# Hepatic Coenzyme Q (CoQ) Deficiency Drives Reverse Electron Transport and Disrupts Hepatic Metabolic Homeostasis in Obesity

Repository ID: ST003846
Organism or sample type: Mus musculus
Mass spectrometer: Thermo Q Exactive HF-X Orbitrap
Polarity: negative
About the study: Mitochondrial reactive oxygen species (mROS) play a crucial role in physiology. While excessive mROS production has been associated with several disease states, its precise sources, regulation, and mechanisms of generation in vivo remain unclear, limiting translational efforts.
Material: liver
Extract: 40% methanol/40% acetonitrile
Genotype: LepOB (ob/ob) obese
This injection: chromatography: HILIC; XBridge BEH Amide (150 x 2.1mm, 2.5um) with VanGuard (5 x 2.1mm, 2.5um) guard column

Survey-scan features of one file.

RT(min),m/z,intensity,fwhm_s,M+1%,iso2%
0.78,172.958,7.2e5,63,-,-
0.78,103.957,1.6e5,13,-,-
0.95,232.764,6.9e5,56,-,-
0.95,230.766,4.0e5,58,-,-
1.02,234.762,4.3e5,56,-,-
1.07,136.863,1.9e6,59,-,-
1.07,194.906,2.9e5,45,-,-
1.07,498.930,1.9e5,4,-,-
1.09,134.866,5.5e6,40,-,-
1.09,473.282,9.5e5,4,27,-
1.09,489.277,9.5e5,5,31,-
1.09,465.304,9.4e5,4,30,-
1.09,94.981,8.6e5,68,-,-
1.09,865.505,7.7e5,4,54,18
1.09,116.929,6.6e5,19,-,-
1.09,459.294,5.7e5,5,29,-
1.09,156.912,4.3e5,47,-,-
1.09,697.506,3.9e5,5,53,-
1.09,138.860,2.3e5,41,-,-
1.09,112.923,2.2e5,53,-,-
1.09,101.061,2.1e5,26,-,-
1.09,723.522,1.6e5,5,54,-
1.11,699.522,1.7e6,6,47,6
1.11,649.505,1.2e6,6,41,-
1.11,677.538,7.4e5,9,44,-
1.11,675.522,6.3e5,6,44,-
1.11,165.041,5.9e5,5,-,-
1.11,819.520,4.9e5,5,52,-
1.11,485.282,4.1e5,4,39,-
1.11,725.537,3.6e5,6,42,-
1.11,623.489,3.2e5,5,46,-
1.11,673.506,3.0e5,5,44,-
1.11,421.226,2.7e5,4,-,-
1.11,443.247,2.4e5,4,-,-
1.11,817.504,1.9e5,4,-,-
1.13,415.306,4.2e6,5,25,3
1.13,651.521,2.3e6,8,41,-
1.13,461.291,1.2e6,5,28,-
1.13,265.148,5.7e5,4,-,-
1.13,625.505,3.9e5,8,40,-
1.13,313.078,2.7e5,6,-,-
1.13,325.184,1.8e5,5,-,-
1.13,437.291,1.7e5,5,-,-
1.15,434.266,2.6e6,5,24,-
1.15,374.245,2.2e6,5,21,-
1.15,413.291,1.3e6,5,23,-
1.15,387.275,3.3e5,4,-,-
1.15,389.291,2.3e5,5,-,-
1.15,475.343,2.2e5,4,33,-
1.15,377.197,2.1e5,9,23,-
1.17,230.997,1.9e6,4,-,-
1.17,653.537,1.1e6,8,43,11
1.17,679.554,7.4e5,8,47,11
1.17,239.060,7.1e5,9,7,10
1.17,347.186,2.7e5,5,-,-
1.17,223.028,2.3e5,9,-,-
1.19,321.220,1.4e7,5,18,1
1.19,327.233,6.7e6,5,23,2
1.19,283.264,4.7e6,4,20,-
1.19,303.233,1.9e6,5,20,-
1.19,329.249,1.6e6,8,19,-
1.19,305.249,1.1e6,4,24,-
1.19,223.798,8.4e5,9,-,-
1.19,221.801,6.2e5,9,-,-
1.19,307.264,5.2e5,4,21,-
1.19,225.796,4.0e5,9,-,-
1.19,310.283,1.9e5,4,-,-
1.22,281.249,2.6e7,5,19,-
1.22,255.233,1.4e7,5,17,-
1.22,279.233,1.0e7,4,19,-
1.22,864.579,1.9e6,6,54,24
1.22,302.221,6.6e5,4,-,-
1.22,890.594,3.9e5,5,53,-
1.22,892.610,3.8e5,8,60,18
1.22,838.564,3.4e5,5,55,-
1.22,747.519,2.4e5,10,51,12
1.22,267.233,2.3e5,4,-,-
1.24,253.217,8.8e6,5,17,-
1.24,762.510,2.8e6,7,44,-
1.24,277.217,1.8e6,5,-,-
1.24,840.579,1.0e6,7,47,-
1.24,764.527,9.1e5,7,50,-
1.24,788.526,8.7e5,8,47,-
1.24,842.595,6.4e5,7,50,-
1.24,125.900,3.5e5,17,-,-
1.24,125.899,2.2e5,18,-,-
1.24,241.217,1.6e5,5,-,-
1.26,816.578,1.3e6,7,48,-
1.26,227.202,7.3e5,5,14,-
1.26,738.509,6.4e5,7,46,-
1.26,868.611,6.0e5,8,48,-
1.26,790.542,4.4e5,8,53,11
1.26,740.526,2.2e5,6,51,-
1.28,766.542,1.1e6,6,43,11
1.28,818.594,5.7e5,6,-,-
1.28,159.869,4.5e5,4,-,-
1.28,297.244,2.1e5,7,24,-
1.28,714.509,2.0e5,6,38,-
1.28,265.157,1.8e5,4,-,-
1.30,146.908,5.4e5,17,-,-
1.30,293.176,2.8e5,5,17,-
1.30,199.171,1.6e5,5,-,-
1.32,178.881,2.0e6,13,-,-
1.32,180.879,9.0e5,13,2,-
1.32,498.289,6.8e5,5,-,-
1.32,180.876,1.7e5,14,9,-
1.32,76.970,1.6e5,5,-,-
1.34,217.003,1.8e7,16,6,1
1.34,155.874,4.5e6,17,1,72
1.34,201.026,1.2e6,14,6,12
1.34,94.981,1.1e6,33,-,-
1.34,174.993,1.0e6,17,4,-
1.34,299.006,8.4e5,17,8,-
1.34,374.992,7.3e5,11,11,-
1.34,159.869,5.9e5,5,-,-
1.34,116.929,5.0e5,6,-,-
1.34,119.017,4.3e5,34,-,-
1.34,220.996,3.6e5,16,9,-
1.34,235.974,2.3e5,19,8,-
1.34,234.976,1.8e5,19,10,42
1.36,172.958,5.3e5,31,-,-
1.45,89.024,6.2e5,31,3,-
1.45,159.869,4.7e5,9,-,-
1.45,116.929,2.1e5,5,-,-
1.47,179.919,2.0e6,21,-,-
1.47,181.917,9.7e5,21,4,4
1.47,135.929,4.1e5,21,-,-
1.49,134.865,8.2e6,26,-,-
1.49,132.868,7.5e6,26,-,-
1.49,514.284,3.9e5,9,28,5
1.49,138.860,3.4e5,26,-,-
1.51,136.863,2.8e6,23,-,-
1.51,156.912,8.8e5,29,2,33
1.51,112.923,5.0e5,29,-,-
1.51,114.921,2.2e5,27,-,-
1.51,182.955,2.1e5,51,-,-
1.51,159.887,1.8e5,30,-,-
1.54,232.764,1.7e5,21,-,-
1.67,202.860,1.8e5,15,-,-
1.69,245.845,2.2e5,20,-,-
1.69,271.888,2.1e5,20,-,-
1.76,186.104,1.8e6,24,11,1
1.76,269.889,2.4e5,21,-,-
1.76,103.957,2.0e5,12,-,-
1.76,76.970,1.7e5,12,-,-
1.76,233.030,1.7e5,15,11,-
1.78,283.264,7.3e5,9,18,-
1.78,247.843,2.4e5,20,-,-
1.78,223.020,1.9e5,30,-,-
1.80,255.233,1.1e6,11,16,1
1.83,227.202,1.3e6,6,14,-
1.83,229.181,5.2e5,4,15,-
1.83,199.170,2.7e5,6,11,-
1.85,885.552,4.0e6,5,50,16
1.85,554.346,1.5e6,5,27,-
1.85,582.378,1.0e6,5,-,-
1.85,293.176,9.0e5,5,-,-
1.85,766.542,8.9e5,6,41,12
1.85,498.289,8.7e5,5,-,-
1.85,762.510,8.6e5,5,48,-
1.85,844.611,7.8e5,15,47,17
1.85,816.578,7.5e5,5,48,-
1.85,818.594,5.5e5,6,49,11
1.85,864.579,4.9e5,5,52,29
1.85,764.527,4.3e5,5,44,-
1.85,857.522,4.0e5,5,52,29
1.85,842.595,3.9e5,5,47,-
1.85,157.123,3.8e5,5,7,-
1.85,883.537,3.5e5,7,45,-
1.85,840.579,3.5e5,5,50,-
1.85,578.346,3.5e5,7,-,-
1.85,452.278,3.1e5,5,-,-
1.85,738.509,3.0e5,5,40,-
1.85,834.531,3.0e5,5,55,12
1.85,480.310,2.9e5,7,-,-
1.85,810.531,2.6e5,5,45,12
1.85,412.117,2.6e5,5,19,32
1.85,790.542,2.5e5,5,55,11
1.85,788.526,2.5e5,5,50,-
1.85,171.139,2.2e5,5,-,-
1.85,143.108,2.1e5,5,-,-
1.85,870.626,2.0e5,17,59,18
1.85,398.101,1.7e5,11,19,34
1.87,223.798,9.0e5,6,-,-
1.87,221.801,6.9e5,8,-,-
1.87,225.796,4.0e5,8,-,-
1.87,512.269,2.8e5,5,29,-
1.87,134.047,2.0e5,5,-,-
1.89,180.957,4.5e5,53,5,-
1.89,267.748,2.3e5,13,-,-
1.89,269.746,1.6e5,13,-,-
1.91,115.076,1.8e5,9,-,-
1.93,147.947,4.1e5,35,3,-
1.93,121.030,3.0e5,49,-,-
1.93,114.921,1.7e5,22,-,-
1.96,514.284,2.2e6,9,25,4
1.96,156.912,7.8e5,22,2,29
1.96,112.923,4.1e5,22,-,-
1.96,159.887,2.2e5,20,-,-
1.96,103.957,2.1e5,15,-,-
